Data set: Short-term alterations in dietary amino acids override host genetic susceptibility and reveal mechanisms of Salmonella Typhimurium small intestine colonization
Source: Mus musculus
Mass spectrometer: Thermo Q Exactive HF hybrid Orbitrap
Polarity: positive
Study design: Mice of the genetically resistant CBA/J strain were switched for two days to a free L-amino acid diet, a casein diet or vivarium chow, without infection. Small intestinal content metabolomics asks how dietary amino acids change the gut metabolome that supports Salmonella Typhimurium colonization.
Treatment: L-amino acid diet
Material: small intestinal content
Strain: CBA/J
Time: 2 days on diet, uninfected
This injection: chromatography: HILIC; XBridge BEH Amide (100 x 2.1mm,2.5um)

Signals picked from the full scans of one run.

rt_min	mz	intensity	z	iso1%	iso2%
7.70	874.5254	1.1e6	1	26	5
7.70	361.1716	8.3e5	1	16	-
7.70	494.8116	4.8e5	-	-	-
7.70	360.1876	4.7e5	1	16	-
7.71	559.3814	7.0e5	1	31	-
7.71	118.0861	8.6e5	-	-	-
7.72	322.1608	4.6e5	1	17	-
7.72	370.1972	6.7e5	-	-	-
7.72	494.8117	4.5e5	-	-	-
7.74	375.1873	9.8e5	1	17	-
7.74	258.1102	8.0e5	1	12	-
7.74	265.0853	7.5e5	-	-	-
7.74	278.1326	5.0e5	-	-	-
7.74	373.2808	1.3e6	1	23	-
7.74	435.7270	7.1e5	1	12	-
7.75	367.1499	6.3e5	1	19	-
7.75	870.4466	4.8e5	-	-	-
7.76	304.1502	1.0e6	1	16	-
7.76	577.2215	8.0e5	-	-	-
7.76	247.1401	9.2e5	1	11	-
7.76	740.9292	4.6e5	1	42	-
7.77	300.1053	2.6e6	-	-	-
7.77	302.0870	5.2e5	1	16	-
7.77	780.3884	1.6e6	1	33	9
7.77	245.1133	6.0e5	-	-	-
7.77	243.1453	5.1e5	-	-	-
7.78	147.0765	2.1e6	-	-	-
7.78	286.1508	1.7e6	1	14	-
7.78	227.1026	9.8e5	-	-	-
7.78	506.2346	8.4e5	1	24	-
7.79	173.0922	9.6e5	1	9	-
7.79	494.8116	7.9e5	-	-	-
7.79	334.1607	9.3e5	1	15	-
7.80	229.1184	2.9e6	-	-	-
7.80	297.1080	1.1e6	-	-	-
7.80	278.1321	4.5e5	-	-	-
7.81	816.4822	6.6e5	1	42	12
7.81	657.3200	6.4e5	1	39	-
7.81	278.1152	4.4e5	-	-	-
7.83	266.1862	4.7e5	-	-	-
7.83	362.1555	8.0e5	-	-	-
7.84	154.1087	5.4e5	-	-	-
7.84	149.0268	5.2e5	-	-	-
7.85	102.0550	3.1e6	-	-	-
7.85	736.8490	6.4e5	2	81	-
7.86	360.1498	1.0e6	1	14	-
7.86	891.9361	7.1e5	2	70	-
7.86	390.1981	6.6e5	-	-	-
7.86	190.0975	6.2e5	-	-	-
7.87	176.0666	7.9e5	-	-	-
7.87	234.0873	7.9e5	1	13	-
7.87	353.1340	6.4e5	1	20	-
7.87	226.1186	6.3e5	-	-	-
7.87	602.2778	1.3e6	1	31	9
7.87	219.0975	1.6e6	1	13	-
7.87	101.0710	9.4e5	-	-	-
7.88	201.0870	2.0e6	1	13	-
7.88	326.1820	1.9e6	1	18	-
7.88	169.0584	8.3e5	-	-	-
7.88	175.0826	5.5e5	-	-	-
7.88	490.1765	1.1e6	1	21	-
7.88	891.4346	1.0e6	-	-	-
7.89	267.1086	2.1e6	-	-	-
7.89	642.2515	1.0e6	1	36	-
7.89	132.0541	8.8e5	-	-	-
7.89	85.0288	8.3e5	-	-	-
7.89	131.0469	4.7e5	-	-	-
7.90	131.0339	7.1e5	-	-	-
7.90	490.2139	5.4e5	-	-	-
7.90	149.0575	1.1e6	-	-	-
7.90	290.1344	1.1e6	-	-	-
7.90	363.1870	6.2e5	-	-	-
7.90	147.6052	5.3e5	-	-	-
7.90	148.5177	5.1e5	-	-	-
7.91	171.0764	7.3e5	-	-	-
7.91	359.2649	7.6e5	-	-	-
7.92	274.1395	4.8e5	-	-	-
7.92	342.1559	8.4e5	1	22	-
7.93	322.1871	2.3e6	1	17	-
7.93	546.2879	5.7e5	1	42	-
7.93	170.0423	4.8e5	-	-	-
7.94	370.2083	1.3e6	1	20	-
7.94	431.2247	4.8e5	-	-	-
7.94	145.1448	4.8e5	-	-	-
7.95	190.1186	1.2e6	1	12	-
7.95	148.0646	9.3e5	-	-	-
7.95	672.3347	5.8e5	1	34	-
7.95	763.9424	1.8e6	2	86	-
7.95	176.1030	1.4e6	-	-	-
7.95	206.1023	9.6e5	1	11	-
7.95	388.1823	6.0e5	1	17	-
7.95	416.2865	5.2e5	-	-	-
7.95	390.1868	5.1e5	-	-	-
7.96	617.8140	1.3e6	2	61	-
7.96	534.2405	7.7e5	1	30	-
7.96	248.1128	5.7e5	-	-	-
7.96	482.1914	7.8e5	1	23	-
7.97	191.1026	1.1e6	-	-	-
7.97	832.4173	9.3e5	2	92	-
7.97	261.1445	6.9e5	1	15	-
7.97	622.7986	6.4e5	2	59	-
7.97	347.1559	5.7e5	1	17	-
7.97	224.1129	3.4e6	-	-	-
7.97	287.1171	3.4e6	-	-	-
7.97	361.1979	2.0e6	1	20	-
7.97	230.1135	1.9e6	-	-	-
7.97	199.0826	1.5e6	-	-	-
7.97	616.3661	5.7e5	1	28	-
7.97	291.1297	5.7e5	-	-	-
7.97	331.2337	5.1e5	1	16	-
7.97	267.1266	5.0e5	-	-	-
7.97	88.0397	8.6e5	-	-	-
7.98	218.1136	3.9e6	-	-	-
7.98	333.1766	6.5e5	1	20	-
7.99	365.1053	9.5e5	-	-	-
7.99	200.1030	1.0e6	1	10	-
7.99	167.1179	8.3e5	-	-	-
7.99	385.2555	5.0e5	-	-	-
7.99	529.2027	4.5e5	-	-	-
8.00	199.0826	2.1e6	1	8	-
8.00	492.2417	1.5e6	2	50	-
8.00	292.1501	5.0e5	-	-	-
8.00	104.1070	5.1e5	-	-	-
8.00	486.2209	4.5e5	1	21	-
8.01	387.2711	4.5e5	-	-	-
8.01	591.3498	4.4e5	1	40	-
8.01	314.1093	1.3e6	1	12	-
8.01	303.1450	8.6e5	-	-	-
8.01	737.3352	6.5e5	2	78	-
8.01	815.7877	5.1e5	-	-	-
8.02	219.0976	1.7e6	-	-	-
8.02	424.1711	6.2e5	1	23	-
8.02	368.2290	1.0e6	-	-	-
8.02	189.0870	9.3e5	-	-	-
8.02	280.0919	7.9e5	-	-	-
8.02	369.0783	6.4e5	-	-	-
8.03	543.2424	4.9e5	-	-	-
8.03	252.1706	5.7e5	-	-	-
8.04	360.1874	7.2e5	-	-	-
8.04	622.3554	6.2e5	-	-	-
8.04	398.2032	5.8e5	-	-	-
8.04	356.1813	1.4e6	1	16	-
8.04	189.0870	1.1e6	1	7	-
8.05	494.8113	4.9e5	-	-	-
8.05	294.1811	1.6e6	1	15	-
8.05	184.1081	4.5e5	-	-	-
8.06	199.1271	2.4e6	1	5	-
8.06	154.1339	2.7e6	1	10	-
8.06	859.4118	9.2e5	1	48	-
8.06	87.0557	8.6e5	-	-	-
8.06	155.0427	6.1e5	-	-	-
8.06	561.8110	4.8e5	1	20	-
8.07	490.1915	9.0e5	1	26	-
8.07	83.0608	7.2e5	-	-	-
8.07	162.0761	2.4e6	-	-	-
8.07	182.0925	9.5e5	-	-	-
8.07	326.1820	7.5e5	1	17	-
8.07	322.1871	7.1e5	1	19	-
8.07	116.0341	6.5e5	-	-	-
8.08	96.0639	8.7e5	-	-	-
8.08	287.1429	7.7e5	-	-	-
8.09	199.1274	1.2e6	-	-	-
8.09	859.9133	8.0e5	1	23	-
8.10	231.1451	8.5e5	1	13	-
8.10	359.2649	6.5e5	1	21	-
8.12	182.0925	1.5e6	-	-	-
8.12	177.0870	1.9e6	-	-	-
8.14	83.0608	3.7e6	1	6	-
8.14	537.2777	6.4e5	1	31	-
8.14	441.2163	4.8e5	1	34	-
8.15	494.8112	6.8e5	-	-	-
8.15	133.0607	1.9e6	-	-	-
8.15	113.0838	1.9e6	1	8	-
8.15	148.0604	3.0e6	-	-	-
8.15	269.1606	5.6e5	-	-	-
8.16	159.0764	7.7e5	-	-	-
8.16	398.2395	7.2e5	2	39	-
8.16	393.2856	5.6e5	-	-	-
8.17	113.0839	1.3e6	-	-	-
8.18	226.0797	4.7e5	-	-	-
8.19	204.0979	2.3e6	1	9	-
8.19	162.0761	2.6e6	-	-	-
8.19	239.1390	6.8e5	1	13	-
8.19	230.1135	9.4e5	-	-	-
8.20	288.2029	2.9e6	-	-	-
8.20	462.2192	8.5e5	-	-	-
8.20	319.1399	7.7e5	-	-	-
8.21	159.0765	2.6e6	1	8	-
8.21	682.3639	6.0e5	2	66	-
8.21	323.1018	5.8e5	1	11	-
8.22	796.4557	7.6e5	1	39	-
8.22	326.1821	6.9e5	1	17	-
8.22	494.8115	6.8e5	-	-	-
8.22	221.1132	7.6e5	-	-	-
8.23	322.1430	1.2e6	-	-	-
8.23	409.7238	5.5e5	2	45	-
8.23	796.9573	6.4e5	1	19	-
8.23	419.7318	5.8e5	2	41	-
8.24	818.4403	4.8e5	-	-	-
8.24	444.1723	1.1e6	1	19	-
